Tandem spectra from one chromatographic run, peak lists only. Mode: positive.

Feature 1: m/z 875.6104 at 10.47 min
| m/z (Th) | Abund |
| :--- | :--- |
| 239.238 | 2.9 |
| 245.227 | 2.3 |
| 263.237 | 7.6 |
| 264.241 | 3.2 |
| 265.253 | 4.8 |
| 313.274 | 4.2 |
| 314.278 | 2.0 |
| 339.289 | 3.3 |
| 574.488 | 2.4 |
| 575.500 | 90.0 |
| 576.503 | 88.7 |
| 577.515 | 85.2 |
| 578.518 | 82.3 |
| 600.586 | 2.1 |
| 601.515 | 95.3 |
| 602.519 | 100.0 |
| 603.533 | 10.5 |
| 604.534 | 18.4 |
| 840.747 | 6.6 |
| 857.752 | 3.5 |
| 858.758 | 36.7 |
| 872.971 | 6.4 |

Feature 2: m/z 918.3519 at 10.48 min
| m/z (Th) | Abund |
| :--- | :--- |
| 611.899 | 5.7 |
| 612.883 | 34.1 |
| 613.888 | 100.0 |
| 614.897 | 33.1 |
| 615.513 | 2.4 |
| 615.894 | 3.4 |
| 915.395 | 4.1 |
| 918.345 | 68.7 |

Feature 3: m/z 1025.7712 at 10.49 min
| m/z (Th) | Abund |
| :--- | :--- |
| 116.968 | 4.5 |
| 195.036 | 92.0 |
| 601.509 | 2.6 |
| 601.548 | 2.8 |
| 603.528 | 3.9 |
| 604.524 | 2.3 |
| 611.923 | 2.5 |
| 612.881 | 15.7 |
| 613.891 | 30.2 |
| 614.893 | 11.2 |
| 614.920 | 3.1 |
| 615.895 | 2.4 |
| 867.745 | 2.7 |
| 875.779 | 2.9 |
| 875.808 | 1.9 |
| 879.711 | 2.2 |
| 879.747 | 3.0 |
| 880.744 | 2.3 |
| 905.754 | 4.0 |
| 918.284 | 3.0 |
| 918.358 | 2.9 |
| 948.684 | 6.1 |
| 965.756 | 9.2 |
| 1008.709 | 21.8 |
| 1025.765 | 100.0 |

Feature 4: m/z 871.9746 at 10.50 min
| m/z (Th) | Abund |
| :--- | :--- |
| 250.250 | 26.5 |
| 252.265 | 44.8 |
| 550.485 | 7.9 |
| 572.567 | 87.3 |
| 572.594 | 20.0 |
| 573.492 | 8.0 |
| 574.483 | 16.0 |
| 574.588 | 100.0 |
| 575.502 | 20.1 |
| 576.493 | 4.0 |
| 576.515 | 8.0 |
| 597.487 | 12.3 |
| 598.482 | 16.4 |
| 600.601 | 45.1 |
| 854.725 | 28.3 |
| 854.762 | 39.2 |
| 854.842 | 62.6 |

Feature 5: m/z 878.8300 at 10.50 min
| m/z (Th) | Abund |
| :--- | :--- |
| 59.063 | 8.6 |
| 575.500 | 5.6 |
| 576.505 | 21.6 |
| 577.507 | 60.1 |
| 578.511 | 100.0 |
| 579.518 | 97.6 |
| 580.523 | 72.2 |
| 581.529 | 39.0 |
| 601.521 | 3.3 |
| 602.527 | 17.4 |
| 603.519 | 55.8 |
| 604.525 | 84.7 |
| 605.529 | 54.0 |
| 606.544 | 7.7 |
| 607.542 | 3.7 |
| 820.694 | 6.4 |
| 843.761 | 7.0 |
| 861.765 | 20.9 |
| 875.984 | 3.8 |

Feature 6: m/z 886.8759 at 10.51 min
| m/z (Th) | Abund |
| :--- | :--- |
| 203.181 | 2.9 |
| 262.253 | 7.9 |
| 264.269 | 13.0 |
| 269.225 | 4.6 |
| 287.236 | 9.1 |
| 313.274 | 5.8 |
| 551.506 | 3.2 |
| 563.508 | 9.9 |
| 565.515 | 100.0 |
| 573.478 | 4.0 |
| 575.493 | 4.0 |
| 576.513 | 3.7 |
| 577.521 | 20.3 |
| 585.480 | 9.2 |
| 586.606 | 4.3 |
| 587.500 | 41.0 |
| 589.516 | 49.8 |
| 591.531 | 13.3 |
| 599.502 | 22.8 |
| 601.515 | 33.7 |
| 602.591 | 6.0 |
| 603.531 | 3.6 |
| 604.603 | 11.3 |
| 606.607 | 4.2 |
| 612.592 | 4.8 |
| 613.517 | 29.2 |
| 614.617 | 4.8 |
| 614.634 | 2.9 |
| 627.531 | 6.2 |
| 630.612 | 15.4 |
| 851.754 | 5.6 |
| 868.840 | 85.3 |
| 869.757 | 30.6 |
| 880.734 | 31.2 |

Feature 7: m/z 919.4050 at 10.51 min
| m/z (Th) | Abund |
| :--- | :--- |
| 612.884 | 6.3 |
| 613.890 | 66.3 |
| 614.893 | 100.0 |
| 615.898 | 8.8 |

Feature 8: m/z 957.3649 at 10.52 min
| m/z (Th) | Abund |
| :--- | :--- |
| 59.063 | 6.8 |
| 603.534 | 1.3 |
| 939.884 | 0.6 |
| 957.363 | 100.0 |

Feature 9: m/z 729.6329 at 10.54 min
| m/z (Th) | Abund |
| :--- | :--- |
| 59.063 | 33.7 |
| 147.114 | 2.7 |
| 203.186 | 3.9 |
| 233.227 | 8.3 |
| 243.219 | 5.6 |
| 247.242 | 4.3 |
| 261.257 | 2.9 |
| 287.273 | 2.3 |
| 369.354 | 89.4 |
| 729.630 | 100.0 |

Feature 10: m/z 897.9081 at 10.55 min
| m/z (Th) | Abund |
| :--- | :--- |
| 195.034 | 13.8 |
| 203.180 | 8.0 |
| 250.244 | 4.5 |
| 250.262 | 3.0 |
| 252.268 | 13.4 |
| 264.270 | 3.1 |
| 313.275 | 12.5 |
| 339.287 | 18.2 |
| 537.472 | 4.4 |
| 537.494 | 23.6 |
| 538.485 | 4.4 |
| 552.491 | 11.0 |
| 563.493 | 49.1 |
| 576.513 | 13.5 |
| 577.527 | 42.6 |
| 578.522 | 11.3 |
| 597.491 | 9.2 |
| 598.500 | 21.8 |
| 598.583 | 54.5 |
| 599.488 | 20.7 |
| 599.514 | 4.6 |
| 600.491 | 19.6 |
| 600.502 | 44.7 |
| 600.610 | 100.0 |
| 602.529 | 6.9 |
| 602.622 | 9.2 |
| 615.619 | 7.0 |
| 616.633 | 16.3 |
| 624.515 | 17.6 |
| 628.525 | 4.7 |
| 832.675 | 8.1 |
| 880.749 | 25.1 |
| 880.778 | 8.4 |
| 880.845 | 20.9 |

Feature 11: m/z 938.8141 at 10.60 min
| m/z (Th) | Abund |
| :--- | :--- |
| 577.516 | 1.7 |
| 591.531 | 10.5 |
| 617.545 | 7.5 |
| 625.515 | 1.9 |
| 639.529 | 3.7 |
| 651.544 | 2.0 |
| 855.726 | 2.3 |
| 856.735 | 80.9 |
| 920.869 | 3.4 |
| 920.897 | 2.1 |
| 921.793 | 4.2 |
| 938.811 | 100.0 |

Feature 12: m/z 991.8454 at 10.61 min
| m/z (Th) | Abund |
| :--- | :--- |
| 551.495 | 4.5 |
| 575.500 | 2.5 |
| 577.517 | 9.5 |
| 631.560 | 2.1 |
| 649.538 | 2.2 |
| 855.731 | 6.2 |
| 856.737 | 2.8 |
| 857.736 | 26.7 |
| 909.768 | 5.8 |
| 923.692 | 2.6 |
| 931.720 | 100.0 |
| 932.726 | 3.8 |
| 974.874 | 2.8 |
| 991.839 | 36.5 |

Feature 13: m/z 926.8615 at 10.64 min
| m/z (Th) | Abund |
| :--- | :--- |
| 203.180 | 7.9 |
| 269.228 | 8.7 |
| 287.238 | 13.6 |
| 339.290 | 8.4 |
| 341.306 | 8.7 |
| 577.519 | 4.0 |
| 579.534 | 2.5 |
| 603.535 | 12.5 |
| 605.550 | 100.0 |
| 625.519 | 38.6 |
| 627.534 | 42.1 |
| 629.551 | 2.2 |
| 653.548 | 7.4 |
| 891.779 | 2.3 |
| 909.790 | 25.4 |
| 923.836 | 2.4 |

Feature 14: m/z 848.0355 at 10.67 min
| m/z (Th) | Abund |
| :--- | :--- |
| 252.261 | 11.0 |
| 548.474 | 54.4 |
| 548.507 | 22.7 |
| 549.500 | 45.5 |
| 550.492 | 100.0 |
| 550.528 | 40.6 |
| 552.482 | 3.3 |
| 573.475 | 16.6 |
| 573.495 | 3.3 |
| 574.489 | 36.5 |
| 574.512 | 16.6 |
| 574.591 | 50.7 |
| 575.501 | 23.3 |
| 576.496 | 3.3 |
| 576.516 | 11.7 |
| 576.532 | 5.8 |
| 577.502 | 3.3 |
| 591.522 | 10.1 |
| 591.546 | 3.4 |
| 601.524 | 13.6 |
| 602.502 | 13.6 |
| 602.518 | 41.7 |
| 830.727 | 24.0 |
| 830.757 | 19.0 |
| 830.795 | 47.9 |
| 830.866 | 12.0 |

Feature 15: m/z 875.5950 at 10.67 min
| m/z (Th) | Abund |
| :--- | :--- |
| 265.252 | 5.0 |
| 313.283 | 2.0 |
| 339.289 | 4.1 |
| 429.369 | 2.7 |
| 575.504 | 38.2 |
| 576.469 | 4.0 |
| 576.505 | 55.6 |
| 577.517 | 100.0 |
| 578.517 | 45.6 |
| 579.530 | 15.9 |
| 580.533 | 2.3 |
| 601.518 | 29.9 |
| 602.520 | 43.4 |
| 603.535 | 59.5 |
| 604.527 | 5.8 |
| 604.567 | 2.3 |
| 605.549 | 2.8 |
| 690.636 | 2.5 |
| 840.733 | 2.9 |
| 858.746 | 2.9 |
| 858.774 | 6.8 |
| 858.823 | 3.9 |
| 872.949 | 2.2 |
| 874.026 | 2.2 |

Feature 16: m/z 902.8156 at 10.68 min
| m/z (Th) | Abund |
| :--- | :--- |
| 263.237 | 3.5 |
| 265.253 | 6.7 |
| 339.289 | 5.7 |
| 575.501 | 10.2 |
| 577.516 | 13.2 |
| 601.515 | 49.6 |
| 603.530 | 100.0 |
| 604.566 | 5.0 |
| 604.931 | 4.8 |
| 605.140 | 9.1 |
| 605.332 | 5.6 |
| 605.544 | 42.1 |
| 629.547 | 23.1 |
| 867.775 | 4.3 |
| 885.786 | 29.6 |
| 899.914 | 6.3 |
| 902.810 | 54.3 |

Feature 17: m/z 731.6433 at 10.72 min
| m/z (Th) | Abund |
| :--- | :--- |
| 59.063 | 33.9 |
| 133.100 | 6.2 |
| 135.117 | 2.0 |
| 147.115 | 3.7 |
| 147.123 | 1.9 |
| 149.132 | 5.9 |
| 161.136 | 9.8 |
| 184.074 | 17.8 |
| 191.182 | 3.2 |
| 203.179 | 2.2 |
| 205.190 | 5.5 |
| 217.191 | 4.5 |
| 229.196 | 2.9 |
| 233.226 | 7.1 |
| 235.246 | 3.5 |
| 247.247 | 6.1 |
| 257.230 | 6.2 |
| 259.242 | 12.4 |
| 273.262 | 4.8 |
| 287.284 | 2.6 |
| 304.239 | 5.4 |
| 327.300 | 2.8 |
| 369.352 | 81.4 |
| 393.291 | 3.1 |
| 409.376 | 4.7 |
| 671.261 | 8.0 |
| 671.558 | 33.9 |
| 671.593 | 12.0 |
| 672.570 | 41.9 |
| 672.596 | 9.5 |
| 674.259 | 8.0 |
| 713.585 | 8.2 |
| 714.447 | 2.1 |
| 731.640 | 100.0 |

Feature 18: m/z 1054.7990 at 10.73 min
| m/z (Th) | Abund |
| :--- | :--- |
| 116.968 | 4.5 |
| 134.977 | 1.9 |
| 195.036 | 71.8 |
| 196.039 | 8.4 |
| 429.087 | 1.5 |
| 1037.719 | 3.3 |
| 1054.801 | 100.0 |

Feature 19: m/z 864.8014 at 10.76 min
| m/z (Th) | Abund |
| :--- | :--- |
| 551.497 | 3.2 |
| 563.500 | 11.1 |
| 565.516 | 40.3 |
| 577.516 | 32.5 |
| 579.530 | 4.6 |
| 591.533 | 42.7 |
| 605.548 | 6.5 |
| 864.797 | 100.0 |

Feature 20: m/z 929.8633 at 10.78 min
| m/z (Th) | Abund |
| :--- | :--- |
| 289.253 | 7.0 |
| 290.254 | 3.6 |
| 339.286 | 3.9 |
| 577.516 | 7.9 |
| 578.522 | 12.2 |
| 579.535 | 4.2 |
| 580.536 | 7.5 |
| 599.505 | 7.3 |
| 600.506 | 15.2 |
| 601.520 | 10.8 |
| 602.522 | 18.4 |
| 603.534 | 14.7 |
| 604.537 | 24.8 |
| 605.547 | 30.0 |
| 606.552 | 57.1 |
| 627.534 | 33.5 |
| 628.536 | 69.7 |
| 629.548 | 51.3 |
| 630.550 | 100.0 |
| 631.564 | 19.3 |
| 632.565 | 44.3 |
| 634.582 | 5.2 |
| 655.566 | 9.3 |
| 656.569 | 21.5 |
| 894.797 | 9.8 |
| 911.893 | 5.3 |
| 912.806 | 65.0 |

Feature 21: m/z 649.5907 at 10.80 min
| m/z (Th) | Abund |
| :--- | :--- |
| 81.071 | 1.5 |
| 135.116 | 0.8 |
| 147.117 | 0.7 |
| 149.132 | 0.7 |
| 161.132 | 0.6 |
| 175.148 | 0.8 |
| 189.164 | 0.9 |
| 191.180 | 0.6 |
| 203.179 | 0.6 |
| 205.192 | 0.7 |
| 219.212 | 0.8 |
| 229.196 | 0.6 |
| 243.208 | 1.5 |
| 247.244 | 0.6 |
| 257.225 | 0.6 |
| 259.243 | 0.7 |
| 287.272 | 1.0 |
| 293.245 | 0.6 |
| 301.286 | 1.1 |
| 305.240 | 0.7 |
| 315.305 | 0.7 |
| 319.260 | 1.0 |
| 327.303 | 0.6 |
| 333.280 | 1.1 |
| 347.295 | 2.2 |
| 355.330 | 1.4 |
| 361.310 | 11.5 |
| 369.351 | 21.3 |
| 373.307 | 7.1 |
| 375.323 | 0.6 |
| 381.356 | 0.6 |
| 387.327 | 1.0 |
| 401.346 | 0.6 |
| 441.368 | 1.2 |
| 469.403 | 0.8 |
| 649.589 | 100.0 |

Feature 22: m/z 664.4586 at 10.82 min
| m/z (Th) | Abund |
| :--- | :--- |
| 147.107 | 2.5 |
| 147.119 | 4.2 |
| 161.132 | 5.6 |
| 215.184 | 2.7 |
| 229.191 | 6.4 |
| 237.079 | 2.9 |
| 243.210 | 4.4 |
| 245.112 | 2.2 |
| 257.226 | 3.7 |
| 287.268 | 3.2 |
| 367.329 | 7.2 |
| 369.351 | 100.0 |
| 384.134 | 3.7 |
| 395.258 | 3.7 |
| 439.198 | 3.9 |
| 440.208 | 4.9 |
| 479.887 | 2.0 |
| 495.264 | 8.3 |
| 496.272 | 15.1 |
| 499.967 | 8.3 |
| 552.328 | 9.9 |
| 557.291 | 4.4 |
| 602.043 | 2.3 |
| 608.381 | 8.6 |
| 608.412 | 5.8 |
| 629.533 | 14.6 |
| 646.552 | 2.4 |
| 647.434 | 5.3 |
| 647.454 | 3.6 |
| 647.539 | 22.6 |
| 647.559 | 5.3 |
| 664.458 | 69.8 |

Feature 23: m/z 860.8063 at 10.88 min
| m/z (Th) | Abund |
| :--- | :--- |
| 313.274 | 1.9 |
| 537.536 | 3.3 |
| 561.527 | 35.9 |
| 563.539 | 47.1 |
| 565.560 | 8.0 |
| 573.480 | 1.3 |
| 575.499 | 13.5 |
| 577.514 | 1.7 |
| 587.537 | 53.9 |
| 589.537 | 12.5 |
| 589.558 | 14.4 |
| 601.518 | 17.6 |
| 615.562 | 2.6 |
| 765.504 | 2.0 |
| 800.599 | 4.0 |
| 843.759 | 8.1 |
| 843.790 | 22.1 |
| 843.907 | 3.1 |
| 857.729 | 2.1 |
| 857.784 | 5.7 |
| 860.799 | 100.0 |

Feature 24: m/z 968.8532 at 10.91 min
| m/z (Th) | Abund |
| :--- | :--- |
| 577.524 | 0.7 |
| 579.537 | 0.7 |
| 580.549 | 0.6 |
| 599.503 | 7.4 |
| 600.510 | 0.8 |
| 601.523 | 2.5 |
| 603.517 | 1.6 |
| 617.528 | 0.6 |
| 619.554 | 1.5 |
| 619.597 | 0.8 |
| 621.568 | 1.6 |
| 623.586 | 1.0 |
| 633.589 | 0.7 |
| 647.590 | 2.4 |
| 667.563 | 1.0 |
| 669.576 | 4.0 |
| 669.605 | 1.1 |
| 670.583 | 1.0 |
| 671.591 | 10.7 |
| 673.614 | 3.3 |
| 681.584 | 1.5 |
| 695.605 | 1.2 |
| 867.820 | 1.5 |
| 871.763 | 1.8 |
| 872.776 | 2.6 |
| 883.770 | 17.4 |
| 884.795 | 0.7 |
| 885.778 | 0.8 |
| 886.781 | 4.9 |
| 909.769 | 0.6 |
| 910.784 | 8.8 |
| 910.823 | 1.2 |
| 924.785 | 0.8 |
| 950.923 | 0.6 |
| 951.834 | 12.5 |
| 968.856 | 100.0 |

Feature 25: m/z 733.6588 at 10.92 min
| m/z (Th) | Abund |
| :--- | :--- |
| 59.064 | 46.4 |
| 410.387 | 2.1 |
| 733.651 | 100.0 |

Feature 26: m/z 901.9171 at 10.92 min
| m/z (Th) | Abund |
| :--- | :--- |
| 252.266 | 5.2 |
| 253.254 | 16.1 |
| 270.276 | 4.3 |
| 327.284 | 8.1 |
| 565.514 | 15.3 |
| 577.669 | 7.9 |
| 577.687 | 2.8 |
| 578.522 | 3.1 |
| 579.529 | 100.0 |
| 580.541 | 16.7 |
| 580.571 | 6.4 |
| 580.727 | 2.5 |
| 580.835 | 5.0 |
| 580.901 | 17.6 |
| 580.940 | 7.4 |
| 581.107 | 12.3 |
| 581.293 | 27.0 |
| 581.471 | 7.1 |
| 581.672 | 17.6 |
| 586.540 | 3.1 |
| 593.533 | 4.4 |
| 600.606 | 7.0 |
| 601.513 | 9.0 |
| 602.517 | 45.6 |
| 602.618 | 49.6 |
| 603.535 | 10.1 |
| 604.532 | 13.2 |
| 604.644 | 7.7 |
| 627.512 | 4.6 |
| 628.525 | 2.6 |
| 628.555 | 2.9 |
| 866.823 | 9.2 |
| 884.794 | 3.5 |
| 884.824 | 2.3 |
| 884.867 | 3.5 |
| 884.896 | 4.2 |

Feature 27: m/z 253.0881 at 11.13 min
| m/z (Th) | Abund |
| :--- | :--- |
| 59.063 | 41.8 |
| 88.939 | 4.4 |
| 114.951 | 4.8 |
| 116.969 | 80.2 |
| 134.978 | 7.9 |
| 152.990 | 2.6 |
| 195.036 | 100.0 |
| 253.091 | 20.3 |

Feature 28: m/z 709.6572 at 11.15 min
| m/z (Th) | Abund |
| :--- | :--- |
| 59.064 | 49.7 |
| 195.033 | 2.6 |
| 410.384 | 4.8 |
| 594.549 | 4.6 |
| 709.659 | 100.0 |

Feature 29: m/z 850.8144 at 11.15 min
| m/z (Th) | Abund |
| :--- | :--- |
| 339.290 | 3.3 |
| 537.528 | 4.2 |
| 547.342 | 4.2 |
| 547.358 | 4.9 |
| 549.493 | 2.8 |
| 549.525 | 3.9 |
| 550.479 | 2.8 |
| 551.503 | 43.5 |
| 551.543 | 15.0 |
| 563.350 | 3.5 |
| 563.538 | 6.0 |
| 565.522 | 3.9 |
| 565.558 | 4.3 |
| 576.498 | 3.6 |
| 577.522 | 100.0 |
| 577.582 | 2.2 |
| 578.518 | 2.2 |
| 579.523 | 4.9 |
| 579.564 | 4.9 |
| 591.548 | 8.6 |
| 591.586 | 3.6 |
| 607.576 | 6.6 |
| 799.624 | 8.9 |
| 799.644 | 6.8 |
| 815.633 | 6.8 |
| 815.657 | 8.5 |
| 815.679 | 2.6 |
| 817.655 | 7.7 |
| 833.669 | 5.2 |
| 833.686 | 2.6 |
| 833.774 | 8.2 |
| 833.792 | 2.6 |
| 833.819 | 6.5 |

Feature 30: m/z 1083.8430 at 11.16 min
| m/z (Th) | Abund |
| :--- | :--- |
| 59.062 | 1.5 |
| 195.035 | 55.8 |
| 784.769 | 10.8 |
| 786.790 | 5.4 |
| 1066.975 | 3.2 |
| 1083.854 | 100.0 |

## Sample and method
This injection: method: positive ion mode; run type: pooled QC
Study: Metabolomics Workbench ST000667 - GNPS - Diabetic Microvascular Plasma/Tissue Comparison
